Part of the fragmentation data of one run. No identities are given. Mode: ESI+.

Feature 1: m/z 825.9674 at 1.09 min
285.1060[9.7],405.9827[7.8],526.0193[7.7],580.0905[7.2],581.9361[5.8],612.0301[6.7],640.6939[8.1],645.6161[9.7],661.1069[8.7],693.9656[7.3],748.8076[7.7],823.0231[11.8],824.0009[6.2],825.9640[100.0]

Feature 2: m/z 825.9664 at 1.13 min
254.1045[11.8],268.9345[9.6],348.4225[10.8],422.8294[15.6],495.0373[12.7],522.9141[9.0],634.8184[10.6],661.4803[12.0],664.7283[12.0],667.9052[8.4],676.7809[10.8],736.8338[12.5],823.0203[15.4],825.9649[100.0]

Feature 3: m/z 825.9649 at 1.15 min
290.9476[13.7],362.6928[15.5],386.8998[11.9],506.9225[22.7],578.8970[15.1],580.8282[12.9],590.9509[12.7],656.7940[12.3],660.9171[11.7],661.1527[14.5],668.8151[12.7],805.9819[13.3],822.0109[18.3],825.9720[100.0]

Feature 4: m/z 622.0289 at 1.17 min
268.9431[12.2],351.9597[9.9],361.8540[7.2],363.2121[6.6],366.7726[11.6],384.8562[15.5],435.9330[11.6],478.0270[9.2],481.9924[11.1],488.7797[8.0],540.0005[16.3],545.2033[6.9],558.0150[8.0],622.0281[100.0]

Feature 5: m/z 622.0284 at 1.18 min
226.0268[7.4],260.9936[13.2],286.8953[10.9],383.2514[16.4],393.9737[13.6],402.8794[11.3],409.9384[9.0],410.9455[9.3],438.9970[7.9],476.0052[8.4],539.9941[10.2],540.0312[12.7],558.0010[8.1],622.0275[100.0]

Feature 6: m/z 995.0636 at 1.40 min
580.7728[10.3],637.9612[15.5],660.6387[10.0],716.5530[10.0],736.7752[9.0],740.8333[9.7],788.7908[6.4],804.4434[13.4],828.6779[6.4],841.0726[7.9],843.0224[8.5],887.8806[16.7],922.0067[100.0],923.0198[24.0]

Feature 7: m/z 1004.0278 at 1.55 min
247.1270[13.7],453.3755[14.6],608.8073[15.4],640.8806[15.1],650.6984[8.9],654.8408[9.1],658.0479[9.3],660.1618[8.6],761.7151[11.0],883.9448[16.6],918.9194[12.5],943.9949[100.0],944.9719[18.5],945.0822[13.7]

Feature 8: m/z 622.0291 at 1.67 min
295.0297[9.3],376.4631[10.9],381.2331[6.5],443.2912[7.3],444.9884[10.1],471.9548[9.5],477.9914[16.2],510.9495[10.0],512.9978[6.4],513.1749[7.8],520.0032[8.0],528.8300[10.8],540.0118[9.8],622.0290[100.0]

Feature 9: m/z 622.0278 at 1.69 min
248.8067[5.5],362.8036[3.9],363.0737[12.3],376.8905[3.5],430.9123[4.9],444.9182[5.9],454.1756[7.7],477.9891[6.5],492.8555[7.7],506.9370[10.8],529.1121[4.6],539.9952[21.9],546.9938[8.0],622.0326[100.0]

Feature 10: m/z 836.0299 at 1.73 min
351.1856[14.7],423.0671[9.3],464.8879[9.7],495.7971[11.4],502.0104[12.3],542.6635[8.1],556.8749[8.1],618.1011[8.0],642.6957[8.3],664.3136[10.2],710.0159[8.4],808.0002[100.0],808.9960[22.5],836.0229[20.7]

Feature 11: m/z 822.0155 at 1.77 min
406.8707[22.2],411.0767[21.4],449.7649[10.0],458.8817[10.4],542.1606[14.9],549.2144[10.8],554.9070[15.1],632.7393[11.6],635.8732[10.6],656.2489[13.9],678.9644[13.3],764.1384[22.9],796.8044[10.4],822.0220[100.0]

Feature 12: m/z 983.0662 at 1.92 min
347.9992[11.4],424.4707[13.5],450.5365[10.5],454.4980[12.6],462.9082[14.4],507.5003[15.4],526.4966[15.0],531.0145[10.5],788.7704[7.8],796.8510[8.1],827.6898[9.3],922.0090[100.0],922.9869[23.8],943.9959[11.2]

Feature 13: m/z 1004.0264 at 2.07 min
236.0595[8.3],332.9417[7.8],403.8545[10.2],423.4275[7.5],437.3762[10.4],617.8619[7.8],635.9305[8.7],708.7621[11.8],735.9424[8.8],923.0210[8.0],943.9931[100.0],944.9979[24.1],946.0302[15.8],946.9953[7.1]

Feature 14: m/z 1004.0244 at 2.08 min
189.0268[8.2],510.4866[10.4],524.0231[12.1],543.4878[8.8],707.0240[7.7],736.5587[8.1],770.0169[7.2],850.8654[8.1],914.9910[8.9],922.0146[15.2],943.9885[100.0],944.4115[12.0],944.9902[18.4],956.0335[8.9]

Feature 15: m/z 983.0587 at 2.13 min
365.3900[10.4],429.1041[12.1],430.1039[18.6],483.0497[11.6],498.4955[11.6],588.5728[10.5],589.0406[14.7],630.7979[10.2],734.9944[13.3],790.9522[10.5],820.0472[12.5],922.0094[100.0],922.9951[15.8],943.9769[19.3]

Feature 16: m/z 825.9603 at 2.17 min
270.9792[13.4],400.9917[10.6],508.9563[15.5],586.8145[11.2],595.1132[12.4],598.8433[12.9],598.9008[11.1],608.8867[12.7],611.2480[16.1],693.7202[11.1],694.0054[15.3],822.0135[18.1],823.0328[11.7],825.9636[100.0]

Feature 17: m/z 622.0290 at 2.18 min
254.9267[9.0],310.8694[9.3],346.9222[12.0],402.8619[9.4],405.9387[19.5],419.0491[8.3],449.0799[8.8],465.9220[8.5],474.7499[8.7],478.8112[14.6],479.0057[12.3],482.8856[11.0],539.9988[13.1],622.0312[100.0]

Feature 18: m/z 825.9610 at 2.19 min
384.9214[9.9],493.9645[18.2],502.9806[11.6],516.0457[9.0],556.0229[9.4],573.8244[9.0],611.7057[9.1],664.6535[6.6],680.8159[7.3],724.6161[8.0],789.9719[9.1],822.0132[8.3],823.0259[27.2],825.9706[100.0]

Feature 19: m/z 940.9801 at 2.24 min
395.4837[66.9],397.1396[63.4],456.8516[27.6],478.7485[33.1],644.1336[39.3],652.8509[25.5],654.6234[40.7],713.9162[44.8],718.8263[37.2],742.9923[46.2],750.8080[22.8],764.8037[33.1],789.9895[44.8],902.0089[100.0]

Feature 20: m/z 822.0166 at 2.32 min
411.0219[15.6],411.1774[13.2],460.9430[18.5],553.3105[27.0],574.0154[14.0],581.7679[13.4],600.9514[12.8],621.0715[11.7],685.1473[11.7],685.9421[17.5],699.8759[14.2],758.4219[11.1],763.4283[18.5],822.0190[100.0]

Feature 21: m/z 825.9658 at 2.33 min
296.9896[15.4],342.7456[8.6],448.8853[14.4],515.8111[8.8],568.6429[10.0],583.3879[17.8],587.6143[12.5],594.7324[11.5],615.0343[9.2],692.8818[9.9],719.0430[10.5],822.0038[9.2],823.0228[16.7],825.9658[100.0]

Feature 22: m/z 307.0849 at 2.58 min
184.0077[23.8],185.0088[11.6],186.0251[16.2],188.0214[15.1],204.0417[96.8],205.0467[19.9],214.1036[18.1],215.1013[10.9],232.0794[13.7],241.1077[100.0],242.1067[19.9],243.1288[18.1],273.0565[10.7],307.0882[61.4]

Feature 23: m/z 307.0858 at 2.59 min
184.0068[17.5],184.9944[10.9],186.0334[65.3],188.0186[7.6],198.0880[8.8],204.0448[100.0],205.0465[11.4],213.1169[68.2],213.2608[3.0],216.9805[5.9],241.1053[87.2],242.0961[10.4],279.1053[12.0],307.0856[72.5]

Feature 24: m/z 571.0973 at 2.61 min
226.0281[3.1],279.0919[7.2],293.0142[13.9],301.0723[100.0],302.0733[15.5],303.0732[3.8]

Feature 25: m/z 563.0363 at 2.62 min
186.0333[9.9],199.9507[9.6],204.0432[12.2],279.0935[16.9],293.0157[100.0],297.0184[17.6],308.9785[20.2],311.0241[19.1],326.9850[13.2],344.9987[24.7],347.0188[9.8],363.0099[29.4],364.0181[19.1],446.9604[10.1]

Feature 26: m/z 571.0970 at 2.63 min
226.0260[4.3],293.0132[18.4],301.0721[100.0],302.0752[17.7],303.0700[4.5]

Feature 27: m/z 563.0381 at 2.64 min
279.0909[17.5],280.0938[6.1],282.2974[4.9],293.0128[100.0],294.0196[12.8],295.0000[5.5],311.0220[5.4],326.9897[11.2],327.9906[6.1],345.0031[4.4],346.0009[9.1],363.0139[5.0],370.0058[5.1],410.9641[4.6]

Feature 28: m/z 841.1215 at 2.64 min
293.0130[34.9],294.0154[5.3],295.0095[3.4],301.0728[100.0],302.0757[13.2],303.0721[4.6]

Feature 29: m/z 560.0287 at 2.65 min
271.0309[21.4],272.0384[3.1],279.0883[4.4],293.0135[100.0],308.9800[4.4],326.9889[4.9],363.0123[3.2]

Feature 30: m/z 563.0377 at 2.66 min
271.0321[8.0],293.0129[100.0],294.0152[15.8],308.9795[10.5],345.0000[6.8],363.0073[12.7]

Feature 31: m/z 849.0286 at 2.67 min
271.0343[23.5],293.0122[23.2],301.0717[55.4],302.0713[16.0],308.9852[18.6],310.9812[18.2],579.0026[34.5],580.0031[12.7],581.0099[11.6],597.0106[37.4],598.0231[12.9],599.0114[13.8],807.9976[100.0],809.0093[26.5]

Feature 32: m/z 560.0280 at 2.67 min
271.0300[17.8],293.0120[100.0],294.0183[4.7],308.9782[5.5],311.0239[9.7],345.0006[10.2],363.0099[9.8]

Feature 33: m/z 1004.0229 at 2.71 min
185.0380[7.6],309.1968[7.9],413.0665[11.8],458.4900[9.0],508.9330[13.9],535.4572[12.7],680.8577[11.1],746.8564[7.7],756.2306[12.3],791.9449[8.0],818.8596[8.5],911.0720[8.5],944.0027[100.0],944.9955[44.6]

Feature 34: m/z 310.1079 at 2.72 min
182.0586[4.9],183.0737[4.8],186.9272[3.5],191.1098[3.9],210.0535[18.0],210.0886[7.7],224.9314[4.9],238.0876[100.0],239.0922[5.5],240.1004[8.6],282.0734[25.5],283.0782[7.5],284.0830[3.1],310.1090[30.4]

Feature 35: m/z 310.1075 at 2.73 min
182.0591[9.2],210.0570[29.0],210.0869[5.6],211.0641[3.1],223.0636[5.3],235.9136[3.8],238.0855[100.0],239.0895[9.6],262.9818[3.2],282.0747[37.5],310.1049[34.6]

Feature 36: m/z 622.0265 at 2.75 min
264.9899[10.1],301.1012[12.3],334.9486[10.9],354.8701[9.2],436.9209[9.6],439.4766[9.6],455.9971[11.0],472.8872[9.9],477.9792[9.7],494.9464[10.7],541.0113[14.5],558.0126[14.7],589.2361[11.0],622.0256[100.0]

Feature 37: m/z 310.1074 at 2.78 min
210.0541[10.9],210.0909[5.1],211.0573[4.7],211.0933[5.0],238.0856[100.0],239.0895[25.1],240.0913[3.3],282.0793[27.5],283.0801[7.5],310.1078[42.9]

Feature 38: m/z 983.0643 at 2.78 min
285.1279[8.8],398.3754[10.5],467.0064[8.6],498.4895[8.6],500.0803[11.9],574.2326[9.4],622.8402[8.2],644.8084[9.5],728.0753[13.0],729.8174[8.7],736.5403[8.7],803.6301[10.4],829.7024[9.0],922.0134[100.0]

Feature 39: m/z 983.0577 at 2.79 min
286.1454[4.5],498.4817[10.4],667.7878[7.3],699.4938[10.3],730.9067[5.3],786.0551[5.4],787.6523[5.9],807.6888[8.8],820.9584[7.6],885.8557[6.2],922.0052[100.0],923.0200[6.6],943.9799[12.6],948.8617[9.8]

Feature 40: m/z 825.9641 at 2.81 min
255.1203[14.1],385.0343[17.2],417.8651[19.1],527.9520[17.8],558.7909[14.3],566.7234[21.0],597.1246[14.3],606.7112[14.5],646.9808[17.6],686.8618[13.9],690.9798[13.9],693.9397[19.7],822.0275[15.6],825.9753[100.0]

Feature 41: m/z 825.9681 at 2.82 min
301.1378[10.4],450.9209[12.8],469.4663[16.8],470.0610[17.6],472.9072[13.7],476.0366[17.0],482.8764[15.6],513.9027[11.9],593.9110[14.3],657.8054[11.2],682.9053[17.2],749.0250[15.6],824.0153[11.2],825.9738[100.0]

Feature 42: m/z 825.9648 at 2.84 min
300.0106[15.3],387.1889[17.1],448.8016[16.3],484.9984[25.2],549.1748[18.5],581.4481[13.6],584.8963[13.6],630.7698[13.6],636.0696[13.6],650.8698[14.3],706.7765[16.9],726.6304[16.3],822.0125[20.0],825.9595[100.0]

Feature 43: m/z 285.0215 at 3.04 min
170.0730[13.1],183.0602[16.3],184.0741[71.7],185.1225[7.8],191.9633[40.3],193.9657[18.6],197.0259[8.5],211.7496[5.0],219.0458[100.0],220.0443[6.9],221.0419[56.7],225.1317[12.2],232.0385[8.4],250.0034[5.4]

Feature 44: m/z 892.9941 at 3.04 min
285.0211[56.9],307.0030[21.1],322.9652[18.9],358.9890[16.9],376.9999[41.9],482.9836[32.9],606.9877[65.0],607.9860[27.5],608.9857[52.7],624.9942[100.0],625.9990[30.6],626.9899[80.7],627.9943[24.4],628.9955[30.9]

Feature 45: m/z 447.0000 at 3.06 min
205.0038[16.8],208.9378[13.6],238.1387[13.1],285.0187[25.1],286.0232[21.2],287.0290[19.9],322.9684[30.1],341.0116[21.9],341.9843[30.9],358.9876[57.4],360.9762[17.0],376.9961[100.0],378.0071[15.1],378.9944[19.4]

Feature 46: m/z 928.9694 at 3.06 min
330.9784[11.3],606.9886[26.2],607.9842[17.4],608.9715[43.2],609.9821[14.7],610.9825[9.8],624.9940[100.0],625.9948[13.8],626.9857[54.6],628.0057[8.1],628.9882[21.9],658.9133[7.5],748.9739[8.6],925.0208[15.0]

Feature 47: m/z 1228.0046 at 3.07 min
307.0037[100.0],307.0832[10.1],308.0099[9.3],309.0021[59.7],325.0043[14.2],327.0151[9.0],330.9864[10.0],719.0945[10.7],764.3882[9.6],818.3389[10.7],916.9047[10.0],943.9871[20.8],1101.3267[9.9],1193.8081[11.1]

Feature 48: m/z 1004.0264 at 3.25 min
353.9858[9.1],441.0569[10.2],445.1765[6.6],555.8606[7.2],675.9141[7.7],676.9045[6.5],712.4000[8.6],736.9561[10.2],774.6823[9.2],785.9647[8.1],925.0238[6.6],943.9938[100.0],944.9978[14.3],945.0829[7.1]

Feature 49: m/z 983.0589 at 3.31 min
357.0793[9.1],402.9083[10.9],410.1560[10.6],474.7515[13.0],570.7546[9.5],644.7975[9.9],662.8196[9.2],712.5469[9.1],717.0544[8.8],852.9481[9.4],922.0110[100.0],923.0162[20.6],924.0337[10.1],943.9944[18.7]

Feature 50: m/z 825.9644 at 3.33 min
175.9828[9.6],283.0825[12.0],286.9257[11.0],334.8994[15.1],356.8649[11.9],467.1316[10.4],483.0116[9.9],531.9711[16.3],565.3088[12.0],586.9019[10.2],638.6909[11.3],668.3903[12.8],714.8755[12.3],825.9641[100.0]

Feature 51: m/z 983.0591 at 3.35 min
251.9216[11.9],422.9018[11.0],646.6880[10.5],683.3451[10.4],691.0264[13.3],733.8595[12.9],734.8968[12.9],742.9551[14.3],746.9564[10.7],842.7759[12.5],922.0080[100.0],922.9916[15.2],923.0364[14.0],927.8256[11.9]

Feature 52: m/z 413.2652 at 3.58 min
185.1304[100.0],216.9630[10.4],229.0362[12.1],242.9605[11.9],260.9337[7.2],273.9758[13.1],283.0385[9.7],285.0300[17.2],309.2169[13.1],311.7418[15.1],332.2249[14.2],341.2386[21.6],384.9686[9.9],413.2633[74.1]

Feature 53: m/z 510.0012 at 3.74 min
274.9659[45.6],334.8516[44.0],342.8499[40.9],348.9918[60.6],360.4080[40.9],367.9727[47.1],368.9635[100.0],386.4742[92.7],424.4666[49.2],432.4801[43.5],442.4860[61.7],451.1309[52.3],466.9560[50.2],480.4858[58.5]

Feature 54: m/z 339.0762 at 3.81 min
184.0071[27.7],201.0556[50.5],202.0540[17.5],221.0650[14.3],230.0957[13.7],236.0320[18.9],242.9180[13.4],245.1043[19.6],257.1049[17.0],268.9697[14.6],274.0996[21.0],283.0484[14.8],307.0548[21.1],339.0756[100.0]

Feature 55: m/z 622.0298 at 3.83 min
262.8059[16.8],310.9026[17.5],322.9500[17.3],346.0260[14.6],387.3736[26.8],405.8951[14.3],412.8312[16.4],441.8391[22.4],484.0733[15.0],510.8479[15.0],513.0397[17.5],540.0043[30.3],559.6232[16.2],622.0287[100.0]

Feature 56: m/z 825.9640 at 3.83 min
303.8424[27.3],329.0508[16.2],361.0542[20.6],488.9176[14.6],510.8214[13.4],578.0406[21.9],580.2021[13.8],608.9751[14.0],651.4391[11.5],678.7537[12.1],681.1866[13.0],692.4874[11.9],822.0234[23.1],825.9738[100.0]

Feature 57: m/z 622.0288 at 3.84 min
259.1458[13.6],332.0168[16.7],353.9625[13.3],357.0298[15.2],358.9863[17.4],375.8748[13.8],389.1353[13.8],460.8427[12.5],494.1706[14.3],504.9690[12.7],540.0029[38.5],558.0027[14.0],558.0494[12.4],622.0297[100.0]

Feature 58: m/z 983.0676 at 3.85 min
333.0656[12.0],365.1071[16.8],371.2251[11.5],443.4556[19.0],451.8560[15.5],532.7530[19.9],591.0153[11.5],722.7535[15.1],731.9217[14.2],789.3522[13.0],818.6826[11.9],921.9986[100.0],922.9812[14.6],943.9990[21.7]

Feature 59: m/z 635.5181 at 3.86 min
303.0926[38.0],311.0782[74.2],333.0576[81.4],349.0309[100.0],385.0461[84.2],387.0486[32.1],425.0058[31.2],433.9903[31.2],496.9967[33.0],568.0431[36.2],579.5596[47.1],582.5571[36.6],598.3593[50.7],635.5216[56.1]

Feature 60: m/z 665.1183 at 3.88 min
334.0696[9.5],354.9277[10.8],355.0415[100.0],358.0421[8.8],367.0468[21.9],385.0470[23.1],502.9899[11.1],517.7115[10.6],521.0616[9.5],599.0405[15.1],645.1152[31.2],646.1175[13.9],647.1036[11.5],659.0970[10.2]

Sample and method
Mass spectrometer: maXis
Sample: run type: standard; method: C18 reversed phase, ESI, maXis Q-TOF
Study: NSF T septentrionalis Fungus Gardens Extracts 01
